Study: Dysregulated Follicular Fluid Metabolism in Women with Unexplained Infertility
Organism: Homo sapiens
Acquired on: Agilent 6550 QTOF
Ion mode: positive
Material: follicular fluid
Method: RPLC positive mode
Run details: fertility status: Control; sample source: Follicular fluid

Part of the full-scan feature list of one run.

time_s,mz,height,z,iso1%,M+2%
429,197.1285,4.4e3,-,-,-
429,237.1585,2.5e3,-,-,-
432,109.0633,2.7e4,-,-,-
432,337.2095,2.5e4,-,-,-
432,279.2073,2.5e4,1,24,-
432,128.0599,2.2e4,-,-,-
432,255.2070,2.0e4,1,24,-
432,595.3251,1.5e4,-,-,-
432,273.2171,1.5e4,-,-,-
432,629.4472,1.3e4,1,46,-
432,239.1756,1.1e4,-,-,-
432,141.0677,1.1e4,-,-,-
432,726.4384,1.0e4,-,-,-
432,768.4510,9.6e3,-,-,-
432,253.1915,8.7e3,-,-,-
432,173.1298,7.9e3,-,-,-
432,573.3401,7.6e3,-,-,-
432,313.1165,7.0e3,-,-,-
432,155.0831,6.3e3,-,-,-
432,171.1143,6.0e3,-,-,-
432,142.0748,5.8e3,-,-,-
432,311.2221,5.7e3,-,-,-
432,199.1441,5.7e3,-,-,-
432,227.1759,5.0e3,-,-,-
432,143.0830,4.7e3,-,-,-
432,183.1139,4.4e3,-,-,-
432,245.1870,4.4e3,-,-,-
432,169.0986,4.0e3,-,-,-
432,441.2447,3.8e3,-,-,-
432,189.1244,3.7e3,-,-,-
432,211.1447,3.6e3,-,-,-
432,191.1401,3.4e3,-,-,-
432,229.1543,3.0e3,-,-,-
435,279.1550,3.7e4,1,18,-
435,344.2748,3.5e4,1,22,-
435,368.2742,3.4e4,-,-,-
435,435.2458,2.7e4,2,40,-
435,443.7590,2.4e4,2,46,-
435,457.2229,1.6e4,1,30,-
435,205.0830,1.5e4,-,-,-
435,145.0990,1.4e4,-,-,-
435,452.2713,1.4e4,2,41,-
435,121.0264,1.3e4,-,-,-
435,440.2709,1.2e4,-,-,-
435,324.2120,1.1e4,-,-,-
435,914.5380,1.0e4,-,-,-
435,268.2594,9.1e3,-,-,-
435,454.7491,8.8e3,-,-,-
435,620.4107,7.1e3,-,-,-
435,256.2596,6.6e3,-,-,-
435,258.2751,6.5e3,-,-,-
435,446.7384,5.3e3,-,-,-
435,257.1865,4.6e3,-,-,-
435,925.5104,4.4e3,-,-,-
435,370.1823,4.2e3,-,-,-
435,425.2818,4.1e3,-,-,-
435,153.0667,4.0e3,-,-,-
435,255.1683,4.0e3,-,-,-
435,237.1088,3.8e3,-,-,-
435,269.1868,3.4e3,-,-,-
437,779.4359,7.8e3,-,-,-
437,405.6777,7.7e3,-,-,-
437,408.1539,7.1e3,-,-,-
437,347.1648,6.4e3,-,-,-
437,213.1604,5.4e3,-,-,-
437,441.2580,3.5e3,-,-,-
437,152.0617,2.6e3,-,-,-
440,384.2360,1.2e4,2,39,-
440,375.7229,9.5e3,-,-,-
440,391.1875,7.8e3,-,-,-
440,387.6927,7.4e3,-,-,-
440,390.1697,6.5e3,-,-,-
440,778.4439,5.8e3,-,-,-
440,650.4199,5.5e3,-,-,-
443,666.4184,3.5e4,1,32,-
443,578.3669,3.5e4,-,-,-
443,337.1665,3.0e4,-,-,-
443,340.1738,2.5e4,-,-,-
443,373.2677,1.6e4,1,33,-
443,473.3115,1.5e4,-,-,-
443,431.2703,1.3e4,-,-,-
443,770.4635,1.3e4,-,-,-
443,520.7644,9.2e3,-,-,-
443,523.2517,7.0e3,-,-,-
446,468.2495,3.3e4,2,43,-
446,476.7621,2.6e4,2,52,-
446,958.5631,1.9e4,1,42,-
446,913.5096,1.6e4,-,-,-
446,313.2261,1.3e4,-,-,-
446,356.2663,1.2e4,-,-,-
446,476.2344,1.1e4,-,-,-
446,432.2726,1.1e4,-,-,-
446,812.4753,1.0e4,-,-,-
446,449.3192,9.9e3,-,-,-
446,464.2787,9.2e3,-,-,-
446,455.3065,7.7e3,-,-,-
446,426.3131,7.6e3,-,-,-
446,312.1547,4.5e3,-,-,-
446,505.2729,4.4e3,-,-,-
446,291.2478,3.9e3,-,-,-
446,494.2796,3.5e3,-,-,-
446,519.2955,3.2e3,-,-,-
448,228.2649,1.2e4,-,-,-
448,579.2644,4.9e3,-,-,-
451,406.2486,1.9e4,-,-,-
451,397.7359,1.3e4,2,49,-
451,427.6896,1.0e4,-,-,-
451,241.1330,9.5e3,-,-,-
451,409.7058,9.5e3,-,-,-
451,394.7166,7.6e3,-,-,-
451,823.4606,7.0e3,-,-,-
454,432.3048,3.7e4,1,27,-
454,359.1790,3.7e4,-,-,-
454,717.3575,3.1e4,1,31,-
454,622.3922,3.1e4,-,-,-
454,362.1878,2.7e4,2,37,-
454,710.4438,2.7e4,1,31,-
454,542.7777,2.4e4,1,22,-
454,814.4892,1.5e4,-,-,-
454,545.2577,1.3e4,2,65,-
454,503.2464,7.0e3,-,-,-
454,556.7932,5.5e3,-,-,-
454,243.1475,5.4e3,-,-,-
454,199.1222,4.9e3,-,-,-
454,595.3392,4.2e3,-,-,-
456,678.4182,3.8e4,-,-,-
456,957.5357,1.9e4,-,-,-
456,498.2460,1.8e4,-,-,-
456,534.3179,1.7e4,1,38,-
456,311.1218,1.6e4,-,-,-
456,856.5007,1.1e4,-,-,-
456,506.2879,1.1e4,-,-,-
456,511.2447,9.5e3,-,-,-
456,450.3168,9.2e3,-,-,-
456,897.4053,6.8e3,-,-,-
456,495.3717,6.5e3,-,-,-
456,760.4290,4.8e3,-,-,-
456,293.2070,4.8e3,-,-,-
456,599.2554,4.0e3,-,-,-
459,345.2369,6.0e3,-,-,-
459,148.1100,5.4e3,-,-,-
459,507.2807,4.3e3,-,-,-
459,593.3278,3.9e3,-,-,-
459,601.2575,3.6e3,-,-,-
459,243.1202,3.6e3,-,-,-
461,564.7905,3.4e4,-,-,-
461,845.4031,3.3e4,1,38,-
461,838.4898,3.3e4,1,42,-
461,428.2627,2.1e4,2,49,-
461,567.2708,1.6e4,-,-,-
461,419.7485,1.5e4,2,45,-
461,263.1458,1.2e4,-,-,-
461,449.7031,1.2e4,-,-,-
461,431.7190,1.1e4,-,-,-
461,867.4862,6.4e3,-,-,-
461,253.2099,3.7e3,-,-,-
461,633.3558,3.6e3,-,-,-
461,299.1360,3.1e3,-,-,-
464,437.7465,3.4e4,2,54,-
464,381.1919,3.2e4,-,-,-
464,177.1100,2.4e4,-,-,-
464,384.2010,2.4e4,-,-,-
464,384.7452,2.0e4,-,-,-
464,761.3835,1.9e4,-,-,-
464,754.4682,1.7e4,-,-,-
464,858.5150,1.5e4,-,-,-
464,522.7824,1.2e4,-,-,-
464,221.1356,9.0e3,-,-,-
464,265.1620,5.8e3,-,-,-
467,520.2589,2.9e4,-,-,-
467,722.4437,2.8e4,-,-,-
467,666.4179,2.3e4,-,-,-
467,150.1256,2.1e4,-,-,-
467,335.2740,1.2e4,-,-,-
467,900.5257,1.1e4,-,-,-
467,661.8466,8.4e3,-,-,-
467,380.3309,5.3e3,-,-,-
467,705.4144,5.1e3,-,-,-
467,842.4863,4.8e3,-,-,-
469,332.2744,2.5e4,1,23,-
469,255.0799,2.4e4,1,19,-
469,447.3036,1.1e4,-,-,-
469,314.2639,7.5e3,-,-,-
469,394.2887,7.3e3,-,-,-
469,195.1188,6.6e3,-,-,-
469,371.3186,6.2e3,-,-,-
469,261.1278,5.3e3,-,-,-
472,882.5152,1.9e4,-,-,-
472,902.5404,1.7e4,-,-,-
472,471.7157,1.1e4,-,-,-
472,412.2799,1.0e4,-,-,-
472,442.2627,6.2e3,-,-,-
472,463.2488,5.4e3,-,-,-
472,293.6715,5.3e3,-,-,-
474,459.7593,2.9e4,-,-,-
474,403.2045,2.1e4,-,-,-
474,889.4288,2.1e4,1,38,-
474,445.2910,1.5e4,-,-,-
474,683.8592,1.1e4,2,67,-
474,550.7887,8.1e3,2,64,-
474,686.3382,7.0e3,-,-,-
474,419.2217,5.9e3,-,-,-
477,403.3108,2.7e4,-,-,-
477,703.4088,2.6e4,1,42,-
477,766.4690,1.7e4,-,-,-
477,710.4434,1.4e4,-,-,-
477,221.1431,9.5e3,-,-,-
477,201.1604,9.3e3,-,-,-
477,944.5516,9.0e3,-,-,-
477,396.3207,9.0e3,-,-,-
477,447.2021,8.9e3,-,-,-
477,131.0833,8.6e3,-,-,-
477,547.8317,7.7e3,-,-,-
477,195.1333,7.4e3,-,-,-
477,187.1450,6.1e3,-,-,-
477,592.3389,6.0e3,-,-,-
477,620.3569,5.9e3,-,-,-
477,175.0128,5.3e3,-,-,-
477,552.3104,5.3e3,-,-,-
477,456.3225,5.2e3,-,-,-
477,341.1707,5.0e3,-,-,-
477,573.8170,4.9e3,-,-,-
477,536.3143,4.4e3,-,-,-
480,321.2527,3.5e4,1,27,-
480,438.3513,3.4e4,1,31,-
480,375.2834,2.5e4,1,25,-
480,405.2537,2.3e4,-,-,-
480,215.1760,2.1e4,-,-,-
480,247.1656,1.6e4,-,-,-
480,275.1963,1.5e4,-,-,-
480,243.2069,1.4e4,-,-,-
480,767.5706,1.1e4,1,52,-
480,400.3005,1.1e4,-,-,-
480,261.1805,1.1e4,-,-,-
480,159.1143,1.1e4,-,-,-
480,229.1912,1.1e4,-,-,-
480,221.1472,1.1e4,-,-,-
480,279.2259,8.8e3,-,-,-
480,301.2113,8.7e3,-,-,-
480,424.3429,8.6e3,-,-,-
480,161.1299,8.4e3,-,-,-
480,473.2356,7.9e3,-,-,-
480,175.1451,7.6e3,-,-,-
480,395.2887,6.6e3,-,-,-
480,211.1445,6.6e3,-,-,-
480,135.1144,6.4e3,-,-,-
480,263.1960,6.4e3,-,-,-
480,235.1650,6.3e3,-,-,-
480,823.5286,6.2e3,-,-,-
480,189.1608,6.2e3,-,-,-
480,295.2233,5.6e3,-,-,-
480,249.1801,5.4e3,-,-,-
480,225.1596,5.3e3,-,-,-
480,149.1298,5.2e3,-,-,-
480,229.1548,4.8e3,-,-,-
480,243.1696,4.7e3,-,-,-
480,121.0990,4.4e3,-,-,-
482,467.2276,3.2e4,-,-,-
482,933.4540,1.5e4,-,-,-
482,946.5658,1.4e4,-,-,-
482,705.8721,1.3e4,2,67,-
482,926.5403,1.1e4,-,-,-
482,572.8013,1.1e4,-,-,-
482,473.7870,9.2e3,-,-,-
482,431.2460,8.2e3,-,-,-
482,708.3514,7.9e3,-,-,-
482,147.1144,7.6e3,-,-,-
485,417.2343,3.4e4,2,38,-
485,811.4824,2.2e4,-,-,-
485,423.3224,1.5e4,-,-,-
485,425.2191,1.4e4,-,-,-
485,754.4692,1.3e4,-,-,-
485,569.8448,1.1e4,-,-,-
485,383.2732,1.0e4,-,-,-
485,810.4949,9.7e3,-,-,-
485,560.8294,8.2e3,-,-,-
485,988.5777,7.3e3,-,-,-
485,604.8444,6.4e3,-,-,-
485,271.1503,4.2e3,-,-,-
488,428.3246,1.6e4,1,35,-
488,440.3517,1.6e4,1,30,-
488,583.2482,8.5e3,-,-,-
488,595.8288,6.4e3,2,78,-
488,431.2103,4.8e3,-,-,-
488,507.2756,4.4e3,-,-,-
490,568.8323,2.0e4,-,-,-
490,489.2408,1.7e4,-,-,-
490,594.8146,1.5e4,2,69,-
490,727.8851,1.2e4,2,71,-
490,504.3038,1.2e4,-,-,-
490,582.8431,1.1e4,2,65,-
490,372.3052,8.9e3,-,-,-
490,597.2904,8.8e3,-,-,-
490,593.8340,8.2e3,2,67,-
490,269.1859,7.6e3,-,-,-
490,121.0629,5.0e3,-,-,-
493,591.3553,3.6e4,2,46,-
493,447.7600,3.5e4,-,-,-
493,428.2566,3.3e4,2,40,-
493,492.7935,3.2e4,-,-,-
493,900.5616,2.4e4,-,-,-
493,439.2479,2.1e4,-,-,-
493,939.5242,1.7e4,-,-,-
493,626.3605,1.1e4,2,73,-
493,525.3176,8.4e3,-,-,-
493,977.4796,7.9e3,-,-,-
493,516.8085,6.1e3,-,-,-
493,452.2843,4.3e3,-,-,-
495,516.3009,3.3e4,1,34,-
495,484.3774,2.6e4,1,28,-
495,271.2014,1.3e4,-,-,-
495,277.2117,1.0e4,-,-,-
495,749.8986,9.3e3,-,-,-
495,458.3402,8.8e3,-,-,-
495,617.8414,8.4e3,2,84,-
495,256.2956,6.7e3,-,-,-
495,411.2831,6.0e3,-,-,-
498,616.8277,1.9e4,2,62,-
498,604.8555,1.3e4,1,45,-
498,397.3052,1.1e4,-,-,-
498,615.8471,1.0e4,-,-,-
498,399.3193,9.6e3,-,-,-
498,467.3486,8.4e3,-,-,-
498,627.8730,7.4e3,-,-,-
498,500.2710,7.4e3,-,-,-
498,619.2997,7.1e3,-,-,-
498,524.2688,4.1e3,-,-,-
501,523.8185,2.7e4,2,44,-
501,528.4031,2.5e4,1,30,-
501,469.7727,2.1e4,-,-,-
501,921.5121,2.1e4,-,-,-
501,337.2684,2.0e4,1,23,-
501,514.8033,1.6e4,-,-,-
501,359.2010,1.2e4,-,-,-
501,429.3084,8.1e3,-,-,-
501,460.2738,7.9e3,-,-,-
501,512.4074,7.3e3,-,-,-
501,538.8204,5.2e3,-,-,-
501,477.3086,4.2e3,-,-,-
501,511.3769,4.2e3,-,-,-
501,335.2754,3.9e3,-,-,-
503,413.2984,1.4e4,-,-,-
503,987.6269,1.4e4,1,53,-
503,361.2683,1.4e4,-,-,-
503,419.2531,1.4e4,3,52,-
503,413.5764,1.2e4,3,58,-
503,627.3834,9.7e3,-,-,-
503,407.9014,8.9e3,-,-,-
503,639.8533,8.7e3,2,82,-
503,431.3088,8.6e3,-,-,-
503,637.8599,8.1e3,-,-,-
503,421.2434,6.7e3,-,-,-
503,549.3259,6.1e3,-,-,-
506,533.7962,3.5e4,2,56,-
506,638.8409,1.9e4,2,65,-
506,572.4286,1.7e4,1,31,-
506,514.2902,1.6e4,-,-,-
506,526.2881,1.6e4,-,-,-
506,545.8303,1.5e4,-,-,-
506,525.2836,1.4e4,-,-,-
506,626.8685,1.2e4,-,-,-
506,603.2848,1.1e4,1,44,-
506,420.9032,1.1e4,-,-,-
506,424.9281,1.0e4,3,70,-
506,670.8887,9.1e3,-,-,-
506,426.5790,9.0e3,-,-,-
506,403.2269,8.4e3,-,-,-
506,548.3380,8.2e3,-,-,-
506,661.8669,7.5e3,2,75,-
506,233.1863,6.3e3,-,-,-
506,385.2823,5.8e3,-,-,-
506,550.3261,5.1e3,-,-,-
506,443.3270,4.5e3,-,-,-
506,464.3045,4.1e3,-,-,-
506,432.3087,4.1e3,-,-,-
509,960.5822,3.0e4,1,50,-
509,502.3633,2.3e4,-,-,-
509,480.7951,1.8e4,-,-,-
509,489.8090,1.1e4,-,-,-
509,398.3191,9.5e3,-,-,-
509,536.8165,6.7e3,-,-,-
509,551.3100,5.4e3,-,-,-
511,652.3386,2.9e4,-,-,-
511,433.9280,2.0e4,3,58,-
511,428.2520,1.8e4,3,55,-
511,439.6033,1.7e4,3,70,-
511,660.8541,1.4e4,2,71,-
511,441.2544,1.4e4,3,51,-
511,279.6433,1.3e4,2,38,-
511,435.5788,1.2e4,3,60,-
511,422.5759,1.1e4,3,61,-
511,648.8773,1.1e4,1,58,-
511,429.9040,9.8e3,3,56,-
511,616.4536,9.5e3,-,-,-
511,483.2429,7.8e3,-,-,-
511,692.9016,7.4e3,1,52,-
511,659.8721,6.3e3,2,88,-
511,721.4230,5.7e3,-,-,-
511,447.2530,5.4e3,-,-,-
511,684.3895,4.8e3,-,-,-
